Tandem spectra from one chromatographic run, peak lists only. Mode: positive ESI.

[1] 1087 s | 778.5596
107.0489 (9) / 149.0957 (17) / 184.0721 (5) / 211.1130 (5) / 225.1250 (10) / 227.1058 (6) / 237.1207 (6) / 239.1757 (10) / 253.1240 (8) / 267.1723 (60) / 268.1754 (7) / 277.1573 (11) / 279.1707 (6) / 285.1867 (5) / 295.1680 (100) / 296.1711 (14) / 297.1844 (4) / 313.1786 (69) / 314.1815 (13) / 461.2676 (7) / 559.4214 (6) / 577.4248 (14)

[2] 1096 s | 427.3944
95.0866 (28) / 109.1043 (37) / 111.1143 (15) / 123.1141 (17) / 133.1003 (9) / 137.1267 (8) / 149.1370 (11) / 151.1517 (6) / 163.1488 (12) / 177.1600 (21) / 191.1770 (40) / 203.1780 (14) / 205.1959 (65) / 206.1947 (13) / 209.1870 (18) / 217.1939 (9) / 219.2092 (42) / 222.1921 (9) / 245.2230 (19) / 317.3027 (6) / 409.3800 (32) / 427.3954 (100)

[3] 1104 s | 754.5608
149.1344 (5) / 151.1113 (11) / 171.1146 (5) / 173.1299 (5) / 184.0728 (7) / 197.1336 (7) / 225.1257 (11) / 237.1280 (8) / 239.1055 (5) / 239.1766 (10) / 253.1262 (8) / 255.1375 (5) / 267.1727 (60) / 268.1763 (7) / 277.1569 (18) / 285.1824 (7) / 295.1673 (100) / 296.1697 (17) / 297.1797 (5) / 313.1770 (49) / 314.1818 (14) / 393.3467 (7)

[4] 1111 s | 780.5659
151.1103 (7) / 175.0763 (4) / 184.0732 (100) / 225.1243 (8) / 227.1032 (5) / 237.1241 (5) / 239.1783 (6) / 253.1229 (6) / 255.1335 (3) / 265.2488 (3) / 265.2592 (4) / 267.1723 (36) / 277.1590 (10) / 279.1731 (6) / 295.1694 (62) / 296.1728 (7) / 313.1792 (28) / 314.1815 (8) / 433.2978 (3) / 559.4127 (3) / 577.4294 (5) / 780.5555 (28)

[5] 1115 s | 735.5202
107.0486 (5) / 117.0925 (3) / 149.0970 (12) / 249.1609 (4) / 253.1212 (4) / 267.1761 (9) / 277.1584 (7) / 295.1684 (27) / 296.1752 (3) / 313.1794 (100) / 313.2277 (4) / 314.1791 (12) / 735.5186 (10)

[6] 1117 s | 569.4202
107.0850 (4) / 123.0453 (4) / 123.0816 (4) / 133.1020 (5) / 145.1009 (3) / 171.1157 (4) / 173.1306 (5) / 189.1312 (5) / 191.1419 (4) / 199.1126 (7) / 211.1131 (4) / 217.1231 (31) / 225.1220 (4) / 249.1687 (4) / 253.1195 (6) / 267.1772 (5) / 277.1554 (4) / 295.1704 (33) / 296.1725 (4) / 313.1788 (100) / 314.1832 (9) / 551.4119 (4)

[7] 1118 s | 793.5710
80.9996 (17) / 87.0501 (15) / 101.0955 (15) / 115.0773 (21) / 117.0927 (28) / 175.1361 (21) / 185.1339 (12) / 233.1739 (55) / 295.1679 (17) / 295.1761 (27) / 295.1872 (18) / 313.1819 (29) / 335.2598 (26) / 336.2546 (19) / 350.2516 (21) / 350.2621 (23) / 353.2370 (15) / 501.3430 (17) / 613.4629 (13) / 613.4785 (21) / 745.5876 (12) / 793.5626 (100)

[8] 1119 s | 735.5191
107.0497 (5) / 149.0966 (6) / 225.1274 (5) / 251.1419 (4) / 267.1732 (9) / 277.1585 (8) / 295.1685 (34) / 313.1799 (100) / 314.1843 (13) / 735.5184 (9)

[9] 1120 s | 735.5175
107.0496 (5) / 149.0952 (9) / 211.1141 (3) / 225.1276 (4) / 249.1633 (3) / 251.1430 (7) / 267.1747 (11) / 277.1578 (6) / 295.1694 (35) / 296.1697 (4) / 313.1801 (100) / 314.1826 (11) / 735.5228 (10)

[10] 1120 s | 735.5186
107.0499 (6) / 149.0968 (8) / 225.1288 (3) / 249.1640 (4) / 251.1402 (5) / 253.1200 (3) / 267.1754 (9) / 277.1589 (5) / 295.1696 (37) / 296.1732 (4) / 313.1796 (100) / 314.1809 (9) / 551.4152 (4) / 735.5196 (12)

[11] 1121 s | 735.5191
107.0496 (5) / 149.0957 (5) / 225.1243 (3) / 251.1420 (6) / 253.1212 (3) / 267.1737 (10) / 277.1610 (6) / 295.1703 (42) / 313.1801 (100) / 314.1833 (12) / 551.4103 (5) / 735.5175 (11)

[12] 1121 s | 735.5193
107.0501 (6) / 149.0955 (5) / 211.1087 (4) / 249.1621 (4) / 251.1451 (5) / 253.1233 (4) / 267.1741 (11) / 277.1563 (8) / 295.1699 (42) / 296.1749 (5) / 313.1800 (100) / 314.1820 (11) / 735.5210 (12)

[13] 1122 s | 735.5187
107.0510 (4) / 149.0987 (7) / 225.1267 (4) / 251.1473 (3) / 253.1228 (4) / 267.1763 (14) / 277.1562 (7) / 295.1686 (29) / 313.1809 (100) / 314.1841 (10) / 735.5186 (8)

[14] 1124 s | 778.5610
149.0954 (6) / 267.1733 (5) / 295.1688 (15) / 313.1780 (100) / 314.1799 (11)

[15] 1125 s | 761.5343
149.0946 (9) / 249.1670 (4) / 253.1203 (3) / 267.1717 (12) / 277.1543 (6) / 295.1677 (37) / 313.1778 (100) / 314.1808 (9) / 761.5328 (8)

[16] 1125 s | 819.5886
85.0674 (10) / 88.0742 (16) / 117.0901 (20) / 133.1000 (10) / 135.1027 (9) / 139.1085 (10) / 161.1435 (11) / 166.1274 (9) / 175.1333 (15) / 179.1346 (10) / 184.0740 (14) / 215.1642 (9) / 245.2332 (13) / 249.1963 (9) / 267.1149 (10) / 291.2052 (18) / 303.2239 (10) / 313.1731 (11) / 336.2452 (10) / 380.2694 (9) / 385.1811 (9) / 819.5955 (100)

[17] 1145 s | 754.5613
151.1122 (5) / 267.1732 (7) / 295.1691 (17) / 313.1797 (100) / 314.1826 (12)

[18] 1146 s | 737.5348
117.0911 (6) / 151.1131 (12) / 159.0825 (3) / 211.1111 (4) / 225.1265 (9) / 249.1643 (5) / 251.1425 (7) / 267.1725 (16) / 277.1620 (8) / 285.1820 (3) / 295.1686 (53) / 296.1753 (4) / 313.1794 (100) / 314.1858 (15) / 737.5301 (11)

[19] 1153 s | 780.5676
151.1107 (4) / 184.0735 (41) / 267.1711 (4) / 295.1668 (18) / 313.1786 (100) / 314.1821 (12)

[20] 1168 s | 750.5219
88.0759 (100) / 89.0782 (3) / 607.3893 (12) / 663.4520 (46) / 664.4561 (17) / 750.5205 (52)

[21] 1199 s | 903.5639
460.2456 (1) / 492.2493 (1) / 515.2465 (1) / 519.2427 (1) / 520.2461 (7) / 521.2531 (2) / 548.2839 (1) / 575.2672 (4) / 576.2766 (1) / 593.2842 (1) / 605.2753 (1) / 606.2838 (12) / 607.2914 (2) / 635.2819 (1) / 885.5513 (1) / 886.5681 (2) / 887.5597 (1) / 903.5646 (100)

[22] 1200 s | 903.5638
460.2271 (1) / 461.2345 (1) / 492.2545 (1) / 515.2355 (1) / 519.2397 (2) / 520.2465 (9) / 521.2441 (1) / 533.2553 (1) / 547.2650 (1) / 548.2787 (1) / 575.2639 (4) / 593.2751 (1) / 594.2859 (1) / 605.2725 (1) / 606.2836 (16) / 606.3599 (1) / 607.2859 (4) / 635.2886 (1) / 885.5416 (1) / 886.5564 (2) / 903.5637 (100)

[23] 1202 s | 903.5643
460.2304 (1) / 492.2534 (1) / 515.2420 (1) / 519.2416 (2) / 520.2463 (8) / 521.2430 (1) / 547.2654 (1) / 548.2756 (1) / 575.2642 (3) / 576.2617 (1) / 593.2751 (1) / 605.2769 (1) / 606.2819 (11) / 607.2853 (3) / 635.2898 (1) / 885.5536 (1) / 886.5590 (1) / 903.5627 (100)

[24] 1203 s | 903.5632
459.2218 (1) / 460.2273 (1) / 492.2458 (1) / 515.2380 (1) / 519.2333 (2) / 520.2457 (6) / 521.2458 (1) / 547.2661 (1) / 548.2697 (1) / 575.2660 (3) / 593.2740 (1) / 605.2760 (1) / 606.2820 (12) / 607.2868 (3) / 635.2949 (1) / 885.5493 (1) / 886.5857 (1) / 903.5648 (100)

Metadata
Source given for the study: eudicotyledons
Acquired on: Maxis II q-TOF
Preparation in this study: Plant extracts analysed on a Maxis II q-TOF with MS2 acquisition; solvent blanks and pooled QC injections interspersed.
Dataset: Various plant parts
MassIVE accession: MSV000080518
